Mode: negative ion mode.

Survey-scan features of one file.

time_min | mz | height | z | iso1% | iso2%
7.85 | 72.993 | 1.6e5 | - | - | -
7.85 | 423.070 | 1.2e5 | - | - | -
7.85 | 336.058 | 5.0e4 | - | - | -
7.85 | 200.021 | 4.5e4 | - | - | -
7.85 | 93.035 | 4.4e4 | - | - | -
7.88 | 185.082 | 4.5e4 | - | - | -
7.88 | 442.091 | 4.4e4 | - | - | -
7.88 | 164.057 | 3.9e4 | - | - | -
7.90 | 145.020 | 8.3e4 | - | - | -
7.92 | 468.105 | 3.4e5 | - | - | -
7.92 | 408.060 | 2.6e5 | - | - | -
7.92 | 427.054 | 2.1e5 | - | - | -
7.92 | 426.071 | 1.9e5 | - | - | -
7.92 | 426.058 | 7.3e4 | - | - | -
7.92 | 332.063 | 5.3e4 | - | - | -
7.93 | 83.014 | 3.2e5 | - | - | -
7.93 | 371.048 | 3.0e5 | 1 | 27 | -
7.93 | 88.988 | 2.2e5 | - | - | -
7.93 | 397.044 | 1.9e5 | - | - | -
7.93 | 382.064 | 1.4e5 | - | - | -
7.93 | 351.022 | 1.2e5 | - | - | -
7.93 | 100.987 | 8.6e4 | - | - | -
7.93 | 372.972 | 8.4e4 | - | - | -
7.93 | 191.013 | 7.9e4 | - | - | -
7.93 | 305.016 | 7.5e4 | - | - | -
7.93 | 81.046 | 7.4e4 | - | - | -
7.93 | 407.028 | 7.3e4 | - | - | -
7.93 | 375.038 | 6.0e4 | - | - | -
7.93 | 313.005 | 5.5e4 | - | - | -
7.93 | 402.030 | 5.1e4 | - | - | -
7.95 | 378.037 | 7.5e4 | - | - | -
7.95 | 341.013 | 4.8e4 | - | - | -
7.95 | 148.034 | 2.8e5 | - | - | -
7.95 | 218.031 | 2.8e5 | - | - | -
7.95 | 381.032 | 2.7e5 | - | - | -
7.95 | 408.048 | 2.2e5 | - | - | -
7.95 | 191.039 | 1.6e5 | - | - | -
7.95 | 179.020 | 1.6e5 | - | - | -
7.95 | 392.037 | 1.6e5 | - | - | -
7.95 | 308.063 | 1.1e5 | - | - | -
7.95 | 422.004 | 1.0e5 | - | - | -
7.95 | 421.079 | 7.8e4 | - | - | -
7.95 | 229.036 | 7.5e4 | - | - | -
7.95 | 396.046 | 7.4e4 | - | - | -
7.95 | 166.044 | 6.2e4 | - | - | -
7.95 | 396.060 | 5.3e4 | - | - | -
7.95 | 345.046 | 4.8e4 | - | - | -
7.95 | 359.043 | 4.7e4 | - | - | -
7.95 | 523.075 | 4.6e4 | - | - | -
7.95 | 505.064 | 4.5e4 | - | - | -
7.95 | 366.040 | 4.4e4 | - | - | -
7.95 | 400.074 | 4.0e4 | - | - | -
7.95 | 360.057 | 4.0e4 | - | - | -
7.95 | 377.073 | 3.9e4 | - | - | -
7.98 | 261.026 | 5.2e5 | 1 | 11 | -
7.98 | 388.034 | 3.1e5 | - | - | -
7.98 | 419.069 | 2.3e5 | - | - | -
7.98 | 386.035 | 1.9e5 | - | - | -
7.98 | 387.019 | 1.2e5 | - | - | -
7.98 | 286.026 | 1.0e5 | - | - | -
7.98 | 86.025 | 9.3e4 | - | - | -
7.98 | 353.092 | 8.6e4 | - | - | -
7.98 | 331.050 | 8.5e4 | - | - | -
7.98 | 131.018 | 8.4e4 | - | - | -
7.98 | 409.064 | 5.8e4 | - | - | -
7.98 | 354.961 | 5.2e4 | - | - | -
7.98 | 261.942 | 5.1e4 | - | - | -
7.98 | 263.041 | 4.8e4 | - | - | -
7.98 | 342.045 | 4.7e4 | - | - | -
7.98 | 336.074 | 4.7e4 | - | - | -
7.98 | 363.057 | 4.3e4 | - | - | -
7.98 | 484.970 | 4.1e4 | - | - | -
7.98 | 353.072 | 4.0e4 | - | - | -
8.00 | 287.022 | 3.6e5 | 1 | 14 | -
8.00 | 361.023 | 2.9e5 | 1 | 13 | -
8.00 | 390.049 | 2.6e5 | 1 | 16 | -
8.00 | 389.056 | 1.1e5 | - | - | -
8.00 | 335.027 | 1.1e5 | - | - | -
8.00 | 425.004 | 8.7e4 | - | - | -
8.00 | 343.012 | 7.1e4 | - | - | -
8.00 | 411.060 | 4.8e4 | - | - | -
8.00 | 382.036 | 4.1e4 | - | - | -
8.00 | 250.987 | 1.3e5 | - | - | -
8.00 | 327.017 | 1.1e5 | - | - | -
8.00 | 406.993 | 1.0e5 | - | - | -
8.00 | 325.019 | 9.9e4 | - | - | -
8.00 | 443.067 | 8.6e4 | - | - | -
8.00 | 388.983 | 8.4e4 | - | - | -
8.00 | 281.249 | 4.9e4 | - | - | -
8.00 | 543.012 | 4.9e4 | - | - | -
8.00 | 443.014 | 4.8e4 | - | - | -
8.00 | 582.033 | 4.6e4 | - | - | -
8.02 | 380.037 | 4.1e4 | - | - | -
8.03 | 173.000 | 3.4e5 | - | - | -
8.03 | 170.053 | 2.0e5 | - | - | -
8.03 | 384.098 | 1.3e5 | - | - | -
8.03 | 387.038 | 1.2e5 | - | - | -
8.03 | 73.029 | 1.2e5 | - | - | -
8.03 | 405.030 | 1.1e5 | - | - | -
8.03 | 360.027 | 9.5e4 | - | - | -
8.03 | 96.978 | 8.1e4 | - | - | -
8.03 | 324.047 | 7.4e4 | - | - | -
8.03 | 348.039 | 7.4e4 | - | - | -
8.03 | 467.086 | 6.6e4 | - | - | -
8.03 | 389.037 | 5.9e4 | - | - | -
8.03 | 383.065 | 5.5e4 | - | - | -
8.03 | 527.106 | 4.9e4 | - | - | -
8.03 | 428.058 | 4.8e4 | - | - | -
8.03 | 339.058 | 4.7e4 | - | - | -
8.03 | 421.043 | 4.2e4 | - | - | -
8.05 | 355.012 | 4.3e5 | 1 | 17 | -
8.05 | 379.033 | 3.5e5 | - | - | -
8.05 | 380.065 | 3.5e5 | 1 | 16 | -
8.05 | 133.014 | 2.2e5 | - | - | -
8.05 | 164.981 | 2.1e5 | - | - | -
8.05 | 362.054 | 2.0e5 | - | - | -
8.05 | 162.041 | 2.0e5 | - | - | -
8.05 | 164.039 | 1.9e5 | - | - | -
8.05 | 158.010 | 1.5e5 | - | - | -
8.05 | 441.090 | 1.5e5 | - | - | -
8.05 | 188.020 | 1.4e5 | - | - | -
8.05 | 354.016 | 1.2e5 | - | - | -
8.05 | 351.074 | 1.2e5 | - | - | -
8.05 | 399.042 | 1.2e5 | - | - | -
8.05 | 408.083 | 1.1e5 | - | - | -
8.05 | 372.039 | 9.5e4 | - | - | -
8.05 | 185.112 | 9.4e4 | - | - | -
8.05 | 361.058 | 8.6e4 | - | - | -
8.05 | 214.047 | 6.8e4 | - | - | -
8.05 | 384.982 | 6.4e4 | - | - | -
8.05 | 410.085 | 6.1e4 | - | - | -
8.05 | 406.033 | 6.0e4 | - | - | -
8.05 | 288.049 | 5.6e4 | - | - | -
8.05 | 235.046 | 5.5e4 | - | - | -
8.05 | 244.986 | 5.3e4 | - | - | -
8.05 | 241.218 | 4.8e4 | - | - | -
8.05 | 420.072 | 4.6e4 | - | - | -
8.05 | 356.045 | 4.5e4 | - | - | -
8.05 | 385.064 | 4.3e4 | - | - | -
8.05 | 576.962 | 4.3e4 | - | - | -
8.05 | 574.958 | 4.3e4 | - | - | -
8.05 | 388.022 | 4.2e4 | - | - | -
8.05 | 423.095 | 4.1e4 | - | - | -
8.05 | 423.006 | 4.1e4 | - | - | -
8.05 | 386.057 | 4.0e4 | - | - | -
8.05 | 466.960 | 3.9e4 | - | - | -
8.07 | 277.038 | 3.8e5 | - | - | -
8.07 | 287.052 | 2.4e5 | - | - | -
8.07 | 372.027 | 2.1e5 | - | - | -
8.07 | 379.069 | 1.1e5 | - | - | -
8.07 | 349.023 | 8.3e4 | - | - | -
8.08 | 399.938 | 4.4e5 | 1 | 24 | -
8.08 | 204.015 | 3.2e5 | - | - | -
8.08 | 310.050 | 3.2e5 | 1 | 26 | -
8.08 | 83.014 | 3.1e5 | - | - | -
8.08 | 808.124 | 2.3e5 | - | - | -
8.08 | 359.024 | 2.2e5 | - | - | -
8.08 | 130.999 | 2.0e5 | - | - | -
8.08 | 403.556 | 2.0e5 | - | - | -
8.08 | 333.028 | 1.8e5 | - | - | -
8.08 | 338.044 | 1.5e5 | - | - | -
8.08 | 162.969 | 1.5e5 | - | - | -
8.08 | 170.994 | 1.5e5 | - | - | -
8.08 | 350.043 | 1.4e5 | - | - | -
8.08 | 325.042 | 1.3e5 | - | - | -
8.08 | 217.016 | 1.3e5 | - | - | -
8.08 | 86.001 | 1.0e5 | - | - | -
8.08 | 162.013 | 1.0e5 | - | - | -
8.08 | 212.020 | 9.8e4 | - | - | -
8.08 | 177.004 | 9.0e4 | - | - | -
8.08 | 189.022 | 8.9e4 | - | - | -
8.08 | 100.004 | 8.7e4 | - | - | -
8.08 | 451.000 | 8.6e4 | - | - | -
8.08 | 397.009 | 8.5e4 | - | - | -
8.08 | 266.999 | 8.3e4 | - | - | -
8.08 | 142.051 | 7.2e4 | - | - | -
8.08 | 456.975 | 7.2e4 | - | - | -
8.08 | 565.008 | 6.4e4 | - | - | -
8.08 | 145.051 | 6.2e4 | - | - | -
8.08 | 441.051 | 6.1e4 | - | - | -
8.08 | 365.085 | 5.7e4 | - | - | -
8.08 | 407.112 | 5.6e4 | - | - | -
8.08 | 346.059 | 5.4e4 | - | - | -
8.08 | 389.018 | 5.1e4 | - | - | -
8.08 | 412.020 | 5.0e4 | - | - | -
8.08 | 555.022 | 5.0e4 | - | - | -
8.08 | 254.249 | 4.5e4 | - | - | -
8.08 | 417.948 | 4.4e4 | - | - | -
8.10 | 409.080 | 3.3e5 | - | - | -
8.10 | 366.074 | 1.1e5 | - | - | -
8.10 | 432.084 | 6.9e4 | - | - | -
8.10 | 323.043 | 5.1e5 | - | - | -
8.10 | 380.052 | 4.5e5 | - | - | -
8.10 | 367.070 | 4.4e5 | 1 | 14 | -
8.10 | 352.058 | 4.1e5 | - | - | -
8.10 | 289.038 | 3.2e5 | - | - | -
8.10 | 104.007 | 3.1e5 | - | - | -
8.10 | 337.058 | 2.9e5 | - | - | -
8.10 | 207.015 | 2.7e5 | - | - | -
8.10 | 378.998 | 2.7e5 | 1 | 24 | -
8.10 | 219.176 | 2.6e5 | 1 | 23 | -
8.10 | 277.057 | 2.2e5 | - | - | -
8.10 | 350.073 | 2.1e5 | - | - | -
8.10 | 160.026 | 2.0e5 | - | - | -
8.10 | 163.031 | 1.9e5 | - | - | -
8.10 | 163.080 | 1.9e5 | - | - | -
8.10 | 272.944 | 1.7e5 | - | - | -
8.10 | 573.955 | 1.5e5 | - | - | -
8.10 | 291.053 | 1.3e5 | - | - | -
8.10 | 347.033 | 1.3e5 | - | - | -
8.10 | 276.041 | 1.2e5 | - | - | -
8.10 | 321.028 | 1.1e5 | - | - | -
8.10 | 270.946 | 1.1e5 | - | - | -
8.10 | 402.108 | 1.0e5 | - | - | -
8.10 | 323.027 | 9.3e4 | - | - | -
8.10 | 238.979 | 9.2e4 | - | - | -
8.10 | 228.999 | 8.8e4 | - | - | -
8.10 | 288.042 | 8.7e4 | - | - | -
8.10 | 230.986 | 7.9e4 | - | - | -
8.10 | 347.043 | 7.9e4 | - | - | -
8.10 | 315.034 | 7.7e4 | - | - | -
8.10 | 149.034 | 7.4e4 | - | - | -
8.10 | 420.119 | 6.4e4 | - | - | -
8.10 | 361.040 | 5.7e4 | - | - | -
8.10 | 354.068 | 5.7e4 | - | - | -
8.10 | 424.064 | 5.7e4 | - | - | -
8.10 | 320.032 | 5.4e4 | - | - | -
8.10 | 434.085 | 5.4e4 | - | - | -
8.10 | 318.064 | 5.3e4 | - | - | -
8.10 | 325.096 | 5.3e4 | - | - | -
8.10 | 425.095 | 4.8e4 | - | - | -
8.10 | 291.017 | 4.6e4 | - | - | -
8.10 | 431.031 | 4.5e4 | - | - | -
8.12 | 325.059 | 4.9e4 | - | - | -
8.13 | 339.075 | 5.1e5 | 1 | 12 | -
8.13 | 263.058 | 3.4e5 | 1 | 19 | -
8.13 | 112.988 | 3.3e5 | - | - | -
8.13 | 373.063 | 2.7e5 | 1 | 16 | -
8.13 | 351.003 | 2.5e5 | 1 | 25 | -
8.13 | 331.029 | 1.8e5 | 1 | 33 | -
8.13 | 248.046 | 1.7e5 | - | - | -
8.13 | 100.988 | 1.7e5 | - | - | -
8.13 | 95.980 | 1.4e5 | - | - | -
8.13 | 336.062 | 7.8e4 | - | - | -
8.13 | 333.063 | 7.0e4 | - | - | -
8.13 | 370.064 | 6.2e4 | - | - | -
8.13 | 267.073 | 6.1e4 | - | - | -
8.13 | 263.065 | 5.3e4 | - | - | -
8.13 | 294.084 | 5.3e4 | - | - | -
8.13 | 406.089 | 5.1e4 | - | - | -
8.13 | 396.068 | 5.0e4 | - | - | -
8.13 | 345.076 | 4.9e4 | - | - | -
8.13 | 507.009 | 4.6e4 | - | - | -
8.13 | 392.047 | 4.5e4 | - | - | -
8.13 | 247.027 | 4.2e4 | - | - | -
8.13 | 535.003 | 4.2e4 | - | - | -
8.13 | 238.008 | 4.1e4 | - | - | -
8.15 | 338.078 | 1.2e5 | - | - | -
8.15 | 428.981 | 1.8e5 | - | - | -
8.15 | 101.004 | 1.7e5 | - | - | -
8.15 | 239.004 | 1.5e5 | - | - | -
8.15 | 377.035 | 1.3e5 | - | - | -
8.15 | 292.068 | 7.2e4 | - | - | -
8.15 | 262.065 | 7.1e4 | - | - | -
8.15 | 389.953 | 5.4e4 | - | - | -
8.15 | 278.087 | 4.9e4 | - | - | -
8.18 | 349.040 | 3.4e5 | - | - | -
8.18 | 72.993 | 2.7e5 | - | - | -
8.18 | 374.114 | 1.8e5 | - | - | -
8.18 | 351.057 | 1.2e5 | - | - | -
8.18 | 227.202 | 1.0e5 | - | - | -
8.18 | 423.041 | 8.4e4 | - | - | -
8.18 | 306.908 | 7.9e4 | - | - | -
8.18 | 226.939 | 7.5e4 | - | - | -
8.18 | 418.997 | 7.2e4 | - | - | -
8.18 | 403.029 | 7.1e4 | - | - | -
8.18 | 307.193 | 6.0e4 | - | - | -
8.20 | 329.016 | 5.7e4 | - | - | -
8.20 | 321.045 | 4.9e5 | - | - | -
8.20 | 157.012 | 3.1e5 | - | - | -
8.20 | 278.924 | 2.2e5 | - | - | -
8.20 | 73.029 | 1.7e5 | - | - | -
8.20 | 280.983 | 9.6e4 | - | - | -
8.20 | 497.025 | 9.4e4 | - | - | -
8.22 | 395.045 | 9.4e4 | - | - | -
8.22 | 363.075 | 5.9e4 | - | - | -
8.23 | 163.018 | 5.1e5 | - | - | -
8.23 | 308.067 | 3.1e5 | - | - | -
8.23 | 162.971 | 3.1e5 | - | - | -
8.23 | 163.081 | 2.8e5 | - | - | -
8.23 | 278.042 | 2.6e5 | - | - | -
8.23 | 278.182 | 2.2e5 | - | - | -
8.23 | 357.031 | 2.1e5 | - | - | -
8.23 | 310.067 | 1.5e5 | - | - | -
8.23 | 277.936 | 1.4e5 | - | - | -
8.25 | 104.007 | 4.0e5 | - | - | -
8.25 | 361.959 | 2.1e5 | - | - | -
8.25 | 294.052 | 2.0e5 | - | - | -
8.27 | 337.019 | 4.8e4 | - | - | -
8.28 | 277.057 | 2.5e5 | - | - | -
8.28 | 541.062 | 2.5e5 | - | - | -
8.28 | 344.083 | 2.1e5 | - | - | -
8.28 | 405.085 | 1.6e5 | - | - | -
8.28 | 403.063 | 1.6e5 | - | - | -
8.28 | 423.076 | 1.6e5 | - | - | -
8.30 | 469.029 | 5.4e5 | 1 | 31 | -
8.30 | 323.008 | 4.9e5 | - | - | -
8.30 | 346.118 | 3.4e5 | - | - | -
8.30 | 409.080 | 2.8e5 | - | - | -
8.30 | 487.040 | 2.5e5 | - | - | -
8.30 | 309.024 | 1.9e5 | - | - | -
8.30 | 280.040 | 8.9e4 | - | - | -
8.30 | 381.086 | 8.1e4 | - | - | -
8.30 | 505.050 | 5.6e4 | - | - | -
8.30 | 279.932 | 4.0e4 | - | - | -
8.30 | 233.031 | 3.7e5 | - | - | -
8.30 | 392.065 | 2.7e5 | - | - | -
8.32 | 429.075 | 9.6e4 | - | - | -
8.32 | 445.053 | 4.5e4 | - | - | -
8.33 | 121.030 | 2.9e5 | - | - | -
8.33 | 332.993 | 2.2e5 | - | - | -
8.33 | 316.037 | 1.8e5 | - | - | -
8.33 | 437.073 | 1.7e5 | - | - | -
8.34 | 280.049 | 2.1e5 | - | - | -
8.34 | 278.046 | 1.8e5 | - | - | -
8.34 | 392.003 | 6.1e4 | - | - | -
8.34 | 345.068 | 5.5e4 | - | - | -
8.34 | 493.125 | 5.3e4 | - | - | -
8.34 | 295.031 | 4.8e4 | - | - | -
8.34 | 367.051 | 4.6e4 | - | - | -
8.35 | 275.041 | 5.4e5 | - | - | -
8.35 | 135.056 | 3.2e5 | - | - | -
8.35 | 329.062 | 2.2e5 | - | - | -
8.35 | 321.064 | 1.8e5 | - | - | -
8.35 | 338.073 | 1.8e5 | - | - | -
8.37 | 451.069 | 4.7e4 | - | - | -
8.37 | 465.068 | 4.7e4 | - | - | -
8.37 | 192.989 | 3.2e5 | - | - | -
8.37 | 287.039 | 1.5e5 | - | - | -
8.37 | 326.073 | 1.2e5 | - | - | -
8.40 | 297.047 | 2.5e5 | - | - | -
8.40 | 224.941 | 1.8e5 | - | - | -
8.40 | 310.079 | 1.3e5 | - | - | -
8.40 | 280.927 | 1.1e5 | - | - | -
8.42 | 303.034 | 3.2e5 | - | - | -
8.42 | 244.023 | 2.3e5 | - | - | -
8.42 | 331.029 | 1.5e5 | - | - | -
8.42 | 233.030 | 1.4e5 | - | - | -
8.44 | 302.026 | 4.3e4 | - | - | -
8.45 | 310.050 | 4.8e5 | 1 | 35 | -
8.45 | 175.044 | 4.5e5 | - | - | -
8.45 | 249.026 | 3.8e5 | - | - | -
8.45 | 228.010 | 3.2e5 | - | - | -
8.45 | 102.020 | 2.7e5 | - | - | -
8.45 | 226.939 | 2.1e5 | - | - | -
8.45 | 356.056 | 1.8e5 | - | - | -
8.45 | 239.004 | 1.5e5 | - | - | -
8.45 | 402.109 | 1.3e5 | - | - | -
8.45 | 332.044 | 1.1e5 | - | - | -
8.47 | 441.035 | 4.2e5 | 1 | 14 | -
8.47 | 307.031 | 3.2e5 | - | - | -
8.47 | 305.033 | 2.6e5 | - | - | -
8.47 | 362.054 | 1.8e5 | - | - | -
8.47 | 423.040 | 1.4e5 | - | - | -
8.47 | 319.068 | 1.3e5 | - | - | -
8.47 | 289.021 | 1.1e5 | - | - | -
8.47 | 320.032 | 1.0e5 | - | - | -
8.49 | 329.016 | 2.8e5 | - | - | -
8.49 | 317.016 | 1.6e5 | - | - | -
8.49 | 347.026 | 8.0e4 | - | - | -
8.49 | 333.028 | 4.7e4 | - | - | -
8.49 | 322.059 | 4.6e4 | - | - | -
8.49 | 362.042 | 4.5e4 | - | - | -
8.49 | 380.065 | 4.3e4 | - | - | -
8.50 | 196.986 | 4.0e5 | - | - | -
8.50 | 86.001 | 3.8e5 | - | - | -
8.50 | 202.973 | 3.5e5 | - | - | -
8.50 | 217.036 | 3.2e5 | - | - | -
8.50 | 297.023 | 1.7e5 | - | - | -
8.50 | 364.042 | 1.3e5 | - | - | -
8.50 | 381.086 | 1.2e5 | - | - | -
8.50 | 285.025 | 1.0e5 | - | - | -
8.52 | 269.880 | 1.3e5 | - | - | -
8.52 | 435.060 | 4.0e4 | - | - | -
8.52 | 152.996 | 4.3e5 | - | - | -
8.52 | 160.025 | 3.1e5 | - | - | -
8.52 | 246.058 | 2.9e5 | - | - | -
8.52 | 299.022 | 2.8e5 | 1 | 6 | -
8.52 | 319.031 | 2.7e5 | - | - | -
8.52 | 371.047 | 2.7e5 | - | - | -
8.52 | 320.063 | 2.7e5 | - | - | -
8.52 | 336.058 | 2.5e5 | - | - | -
8.52 | 363.038 | 2.4e5 | - | - | -
8.52 | 222.992 | 2.0e5 | - | - | -
8.52 | 594.113 | 1.9e5 | - | - | -
8.52 | 298.026 | 1.5e5 | - | - | -
8.52 | 312.010 | 1.4e5 | - | - | -
8.52 | 366.068 | 1.4e5 | - | - | -
8.52 | 318.047 | 1.3e5 | - | - | -
8.52 | 271.877 | 1.2e5 | - | - | -
